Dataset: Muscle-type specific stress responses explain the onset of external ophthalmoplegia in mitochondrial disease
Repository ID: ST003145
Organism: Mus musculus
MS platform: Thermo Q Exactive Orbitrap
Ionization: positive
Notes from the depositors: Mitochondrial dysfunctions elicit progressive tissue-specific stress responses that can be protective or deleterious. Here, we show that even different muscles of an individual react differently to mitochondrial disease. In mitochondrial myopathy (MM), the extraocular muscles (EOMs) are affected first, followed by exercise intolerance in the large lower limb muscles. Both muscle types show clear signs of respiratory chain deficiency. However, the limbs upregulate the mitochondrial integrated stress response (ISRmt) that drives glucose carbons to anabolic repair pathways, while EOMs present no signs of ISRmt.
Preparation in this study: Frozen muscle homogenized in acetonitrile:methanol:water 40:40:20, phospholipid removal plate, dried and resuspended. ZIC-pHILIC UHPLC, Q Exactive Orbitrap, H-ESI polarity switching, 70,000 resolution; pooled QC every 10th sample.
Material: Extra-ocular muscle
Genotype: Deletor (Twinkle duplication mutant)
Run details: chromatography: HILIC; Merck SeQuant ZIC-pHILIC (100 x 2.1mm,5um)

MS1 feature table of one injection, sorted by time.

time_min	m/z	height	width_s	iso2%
4.45	144.102	2.0e5	16	-
4.45	105.074	1.6e5	61	-
4.45	219.170	1.3e5	8	-
4.45	162.058	1.3e5	7	-
4.45	278.160	1.0e5	9	-
4.45	200.092	9.8e4	30	-
4.47	116.071	1.8e6	13	-
4.47	332.331	9.3e5	30	-
4.47	200.164	5.0e5	28	-
4.47	140.082	4.1e5	12	-
4.47	173.081	3.1e5	18	-
4.47	112.087	2.3e5	76	-
4.47	122.024	2.2e5	11	-
4.47	140.034	2.1e5	11	-
4.47	192.069	2.1e5	7	-
4.47	126.091	1.6e5	14	-
4.47	171.102	1.6e5	9	-
4.47	714.467	1.6e5	36	-
4.47	62.060	1.5e5	16	-
4.47	206.081	1.5e5	12	-
4.47	72.044	1.4e5	16	-
4.47	143.107	1.3e5	8	-
4.47	203.085	1.2e5	13	-
4.47	103.075	1.1e5	7	-
4.47	241.143	1.0e5	21	-
4.47	111.080	9.6e4	14	-
4.48	106.086	1.9e6	8	-
4.48	393.115	5.5e5	12	-
4.48	210.135	4.6e5	12	-
4.48	458.223	3.4e5	11	-
4.48	246.145	3.1e5	74	-
4.48	262.145	2.7e5	8	-
4.48	181.026	2.6e5	6	-
4.48	203.139	2.5e5	13	-
4.48	156.063	2.0e5	11	-
4.48	128.071	2.0e5	40	-
4.48	222.170	1.9e5	23	-
4.48	232.082	1.6e5	8	-
4.48	208.133	1.3e5	13	-
4.48	266.177	1.3e5	12	-
4.48	99.044	1.1e5	26	-
4.48	121.086	1.1e5	9	-
4.48	190.144	9.0e4	9	-
4.48	109.032	8.3e4	9	-
4.50	134.060	1.5e6	12	-
4.50	355.160	1.5e6	12	-
4.50	337.149	1.3e6	11	-
4.50	195.123	8.8e5	28	-
4.50	372.186	6.7e5	12	-
4.50	377.142	6.2e5	13	-
4.50	104.107	3.8e5	7	-
4.50	196.118	3.3e5	9	-
4.50	121.051	3.2e5	9	-
4.50	212.103	2.9e5	18	-
4.50	219.086	2.8e5	13	-
4.50	70.065	1.7e5	12	-
4.50	179.091	1.6e5	18	-
4.50	203.091	1.6e5	30	-
4.50	283.042	1.2e5	8	-
4.50	151.087	1.2e5	11	-
4.50	290.160	8.1e4	52	-
4.52	130.123	4.4e5	23	-
4.52	175.097	1.4e5	16	-
4.52	250.128	1.1e5	20	-
4.52	369.152	1.1e5	14	-
4.52	216.196	1.1e5	14	-
4.52	181.122	8.7e4	71	-
4.54	151.061	1.7e5	13	-
4.54	280.154	1.7e5	16	-
4.54	220.106	1.4e5	8	-
4.54	169.086	1.4e5	86	-
4.54	327.122	1.2e5	16	-
4.56	74.060	7.8e5	29	-
4.56	178.107	4.1e5	14	-
4.56	117.066	3.1e5	13	-
4.56	270.315	3.0e5	28	-
4.56	228.196	2.3e5	138	-
4.56	333.334	2.3e5	32	-
4.56	217.106	2.2e5	18	-
4.56	118.083	1.1e5	21	-
4.56	288.253	1.0e5	121	-
4.56	118.091	9.3e4	30	-
4.58	160.097	7.7e5	16	-
4.58	148.043	3.7e5	16	-
4.58	145.050	3.2e5	14	-
4.58	217.118	1.8e5	30	-
4.58	169.122	1.4e5	28	-
4.58	155.107	9.4e4	22	-
4.58	196.126	8.7e4	23	-
4.60	142.086	4.7e5	26	-
4.60	180.088	9.5e4	8	-
4.60	117.055	9.4e4	16	-
4.62	219.174	9.3e4	33	-
4.64	180.159	8.8e4	88	-
4.66	59.061	1.3e6	21	-
4.66	249.144	9.1e5	14	-
4.66	320.243	5.5e5	26	-
4.66	244.154	5.5e5	18	-
4.66	75.055	3.7e5	12	-
4.66	181.053	2.5e5	13	-
4.66	214.155	1.6e5	15	-
4.66	92.016	1.6e5	9	-
4.66	129.078	1.6e5	15	-
4.66	472.202	8.2e4	21	-
4.68	104.107	2.7e5	5	-
4.68	73.065	1.9e5	33	-
4.68	118.123	1.6e5	21	-
4.68	102.055	1.4e5	13	-
4.68	88.039	1.4e5	13	-
4.68	287.117	1.3e5	26	-
4.68	202.122	1.3e5	23	-
4.68	186.076	9.8e4	27	-
4.68	111.055	9.6e4	47	-
4.68	82.065	9.0e4	21	-
4.68	187.054	8.5e4	18	-
4.70	144.138	1.1e6	6	-
4.70	158.154	5.7e5	96	-
4.70	214.180	1.1e5	52	-
4.72	139.018	2.0e5	120	-
4.72	202.191	1.6e5	12	-
4.72	182.154	8.4e4	28	-
4.74	239.139	1.6e6	157	-
4.74	266.139	3.2e5	15	-
4.74	175.108	3.0e5	19	-
4.74	217.107	2.5e5	150	-
4.74	185.117	1.5e5	8	-
4.74	284.331	1.5e5	25	-
4.74	113.071	1.4e5	14	-
4.74	212.103	1.4e5	5	-
4.74	137.081	1.4e5	15	-
4.74	259.077	1.2e5	26	-
4.74	98.023	1.1e5	12	-
4.74	204.087	1.0e5	19	-
4.74	390.223	9.3e4	25	-
4.76	134.027	1.2e6	15	-
4.76	215.103	1.5e5	33	-
4.76	191.048	1.3e5	13	-
4.76	201.112	1.2e5	57	-
4.76	211.133	9.4e4	60	-
4.76	252.157	8.5e4	9	-
4.78	220.127	5.1e5	16	-
4.78	461.210	3.1e5	19	-
4.78	206.048	1.1e5	18	-
4.78	230.175	1.1e5	27	-
4.78	91.053	1.1e5	19	-
4.78	186.222	1.1e5	25	-
4.80	311.127	2.5e5	20	-
4.80	245.150	1.6e5	34	-
4.80	140.071	1.1e5	56	-
4.80	288.181	8.3e4	34	-
4.82	323.181	4.7e5	23	-
4.82	221.116	2.9e5	19	-
4.82	258.279	2.8e5	20	-
4.82	419.315	1.9e5	162	-
4.82	265.176	1.1e5	18	-
4.82	244.227	9.1e4	29	-
4.82	260.072	8.4e4	28	-
4.82	55.029	8.2e4	22	-
4.84	258.074	1.0e6	28	-
4.84	151.116	3.3e5	19	-
4.84	246.114	1.4e5	21	-
4.84	286.103	1.1e5	13	-
4.84	88.022	9.3e4	16	-
4.84	127.087	9.0e4	29	-
4.86	220.103	2.5e5	14	-
4.86	98.024	1.5e5	16	-
4.86	220.205	1.1e5	18	-
4.86	284.162	9.7e4	22	-
4.86	181.064	9.1e4	21	-
4.88	98.060	1.3e5	15	-
4.88	220.099	1.0e5	9	-
4.88	137.096	8.3e4	41	-
4.89	122.081	2.8e5	12	-
4.89	377.236	1.6e5	29	-
4.89	236.113	1.5e5	14	-
4.89	240.102	1.2e5	12	-
4.91	158.081	3.8e5	74	-
4.91	240.142	2.5e5	144	-
4.91	141.091	1.3e5	57	-
4.91	453.187	8.2e4	26	-
4.93	110.060	3.1e5	12	-
4.93	304.281	1.3e5	11	-
4.93	121.101	9.0e4	36	-
4.95	59.061	1.4e6	4	-
4.95	376.233	8.0e5	36	-
4.95	158.092	1.8e5	18	-
4.95	276.126	1.7e5	20	-
4.95	304.315	1.4e5	30	-
4.95	342.202	9.1e4	35	-
4.97	195.088	1.3e5	37	-
4.97	120.066	1.3e5	18	-
4.97	129.055	1.1e5	22	-
4.97	229.118	8.1e4	35	-
4.99	182.048	4.1e5	27	-
4.99	260.095	1.3e5	15	-
4.99	151.061	1.1e5	20	-
5.01	132.066	4.8e5	79	-
5.01	91.054	1.7e5	26	-
5.01	232.166	1.3e5	7	-
5.01	118.083	1.3e5	11	-
5.01	118.091	9.3e4	8	-
5.03	194.085	1.6e6	75	-
5.03	234.077	5.5e5	19	-
5.03	113.035	4.3e5	11	-
5.03	143.070	3.2e5	23	-
5.03	237.090	1.1e5	28	-
5.05	250.051	5.8e5	22	10
5.05	58.065	2.8e5	77	-
5.05	261.181	1.9e5	18	-
5.05	230.085	1.1e5	12	-
5.05	312.130	9.4e4	21	-
5.07	192.159	7.7e5	5	-
5.07	205.118	7.4e5	26	-
5.07	218.211	5.4e5	5	-
5.07	86.096	4.6e5	34	-
5.07	255.145	3.2e5	29	-
5.07	168.123	2.6e5	19	-
5.07	137.046	1.7e5	53	-
5.07	177.087	1.2e5	16	-
5.07	189.087	1.1e5	30	-
5.09	162.076	6.9e5	27	-
5.09	315.158	1.4e5	19	-
5.09	212.084	9.9e4	19	-
5.09	171.042	8.3e4	36	-
5.11	253.128	4.5e5	13	-
5.11	304.282	1.4e5	21	-
5.11	252.108	8.7e4	19	-
5.13	185.092	1.4e5	20	-
5.13	245.124	1.4e5	14	-
5.13	247.117	9.7e4	29	-
5.13	253.093	9.1e4	13	-
5.13	278.117	8.7e4	52	-
5.15	160.133	6.7e5	41	-
5.17	60.045	8.3e5	11	-
5.17	229.107	1.4e5	27	-
5.19	103.050	3.2e5	13	-
5.19	168.032	1.9e5	15	-
5.19	149.023	1.8e5	157	-
5.21	179.118	1.3e5	21	-
5.21	319.165	1.0e5	18	-
5.25	171.076	1.9e6	32	-
5.25	178.053	9.8e5	23	-
5.25	147.065	6.3e5	34	8
5.25	91.054	1.6e5	11	-
5.25	89.060	1.2e5	52	-
5.25	267.159	9.7e4	54	-
5.25	210.134	9.5e4	35	-
5.27	142.086	4.9e5	23	-
5.27	103.039	2.6e5	25	-
5.27	112.039	1.0e5	11	-
5.27	166.144	9.6e4	9	-
5.29	119.070	3.9e5	23	-
5.29	107.070	8.9e4	70	-
5.31	162.112	1.8e5	25	-
5.31	265.128	1.4e5	28	-
5.31	231.142	1.0e5	13	-
5.32	123.117	3.6e5	33	-
5.32	167.091	2.4e5	14	-
5.32	271.042	8.9e4	20	-
5.34	87.044	2.5e5	35	-
5.34	99.055	1.7e5	12	-
5.34	119.035	9.0e4	25	-
5.34	300.180	8.7e4	20	-
5.36	479.192	1.5e6	21	-
5.36	230.139	8.5e5	23	-
5.36	215.139	4.4e5	27	-
5.36	183.106	2.5e5	32	-
5.36	257.113	2.3e5	19	-
5.36	67.025	1.4e5	23	-
5.36	277.184	1.3e5	23	-
5.36	141.091	1.2e5	76	-
5.38	269.101	1.2e6	20	-
5.38	141.113	2.5e5	25	-
5.38	260.149	8.6e4	124	-
5.38	174.076	8.4e4	32	-
5.38	140.047	8.3e4	12	-
5.40	268.119	5.8e5	21	-
5.40	301.139	3.3e5	33	-
5.40	160.062	9.3e4	28	-
5.40	506.235	9.2e4	21	-
5.42	144.138	1.5e6	9	-
5.42	59.061	1.5e6	14	-
5.42	276.180	8.9e5	30	-
5.42	144.066	5.6e5	63	-
5.42	268.116	4.5e5	23	-
5.42	268.084	3.3e5	13	-
5.42	419.131	3.0e5	43	-
5.42	461.181	2.6e5	20	-
5.42	139.073	2.4e5	19	-
5.42	165.095	1.3e5	22	-
5.42	209.096	1.2e5	20	-
5.42	400.244	1.1e5	14	-
5.42	267.989	1.1e5	20	-
5.42	85.040	1.1e5	15	-
5.42	91.054	8.1e4	9	-
5.44	124.112	7.4e5	15	-
5.44	149.092	3.9e5	9	-
5.46	184.170	7.1e5	45	-
5.46	74.071	1.1e5	8	-
5.46	267.985	9.4e4	12	-
5.50	173.092	2.4e5	27	-
5.50	584.196	2.2e5	16	-
5.52	125.060	1.4e5	31	-
5.54	139.050	2.1e6	9	-
5.54	242.284	2.1e5	22	-
5.54	208.064	2.0e5	54	-
5.56	258.109	1.3e5	23	-
5.56	185.173	1.1e5	41	-
5.60	355.055	1.4e5	16	-
5.62	228.232	3.7e5	42	-
5.62	199.037	1.8e5	20	-
5.62	127.050	1.2e5	43	-
5.62	189.149	8.1e4	97	-
5.64	276.268	9.2e5	34	-
5.64	420.163	1.9e5	18	-
5.66	142.086	5.3e5	28	-
5.66	139.042	2.5e5	19	-
5.66	137.059	2.4e5	25	-
5.66	212.091	1.6e5	12	-
5.66	207.113	9.1e4	24	-
5.68	241.058	2.3e5	29	-
5.68	339.081	1.3e5	22	-
5.70	472.175	8.5e4	25	-
5.72	141.066	9.1e5	20	-
5.72	208.072	3.9e5	56	-
5.72	274.165	1.2e5	32	-
5.74	173.129	1.2e5	27	-
5.74	117.066	9.3e4	21	-
5.76	136.058	1.0e5	18	-
5.77	115.087	3.9e5	14	-
5.77	126.066	3.4e5	19	-
5.77	186.076	1.3e5	17	-
5.77	138.055	9.8e4	19	-
5.79	218.211	1.9e5	7	-
5.79	182.081	1.2e5	48	-
5.81	180.032	4.6e5	34	-
5.81	253.118	2.6e5	32	-
5.81	96.044	1.9e5	20	-
5.81	314.091	1.0e5	22	-
5.81	148.060	9.8e4	54	-
5.81	504.175	8.4e4	61	-
5.85	59.061	1.7e6	12	-
5.85	114.055	2.6e5	34	-
5.85	302.196	1.7e5	40	-
5.87	111.092	1.3e5	15	-
5.87	100.112	8.7e4	38	-
5.89	141.066	1.4e6	14	-
5.89	86.071	3.1e5	5	-
5.89	430.158	1.1e5	12	-
5.91	271.092	3.8e5	19	-
5.91	114.061	2.2e5	8	-
5.91	58.065	1.9e5	9	-
5.93	200.201	8.9e4	33	-
5.95	114.055	3.1e5	12	-
5.95	114.033	2.5e5	12	-
5.95	228.269	2.0e5	26	-
5.95	355.172	1.4e5	19	-
5.97	59.061	1.9e6	5	-
5.99	141.066	1.5e6	23	-
5.99	114.062	1.2e6	12	9
5.99	114.070	1.2e6	16	40
5.99	146.118	7.4e5	34	-
5.99	114.061	5.1e5	12	20
5.99	114.099	2.7e5	14	-
5.99	118.090	1.2e5	13	-
6.01	82.053	1.6e6	96	-
6.01	114.063	1.2e6	9	9
6.01	136.048	3.8e5	20	-
6.01	114.057	2.1e5	15	-
6.01	114.073	2.0e5	15	-
6.01	342.239	1.1e5	26	-
6.01	249.107	9.7e4	12	-
6.01	95.024	9.0e4	34	-
6.03	115.063	1.3e6	20	-
6.03	152.022	2.2e5	19	-
6.05	86.071	4.4e5	18	-
6.05	228.122	3.3e5	16	-
6.05	198.185	3.2e5	200	-
6.05	352.198	2.5e5	27	-
6.05	216.232	9.4e4	33	-
6.05	217.015	9.0e4	14	-
6.05	282.191	8.4e4	32	-
6.07	325.154	6.0e5	27	-
6.07	58.065	2.3e5	8	-
6.07	155.093	9.3e4	18	-
6.07	99.092	8.7e4	22	-
6.09	143.082	9.2e4	19	-
6.09	115.050	8.8e4	20	-
6.11	368.203	1.4e5	19	-
6.11	114.077	1.2e5	12	-
6.11	292.191	1.1e5	22	-
6.13	132.077	2.5e5	18	-
6.15	82.053	2.1e6	23	-
6.15	144.982	8.9e5	75	-
6.15	69.045	5.6e5	40	-
6.15	118.091	1.0e5	36	-
6.17	166.072	1.6e6	18	-
6.17	210.134	5.8e5	25	-
6.17	144.175	4.1e5	21	-
6.17	366.152	3.8e5	15	-
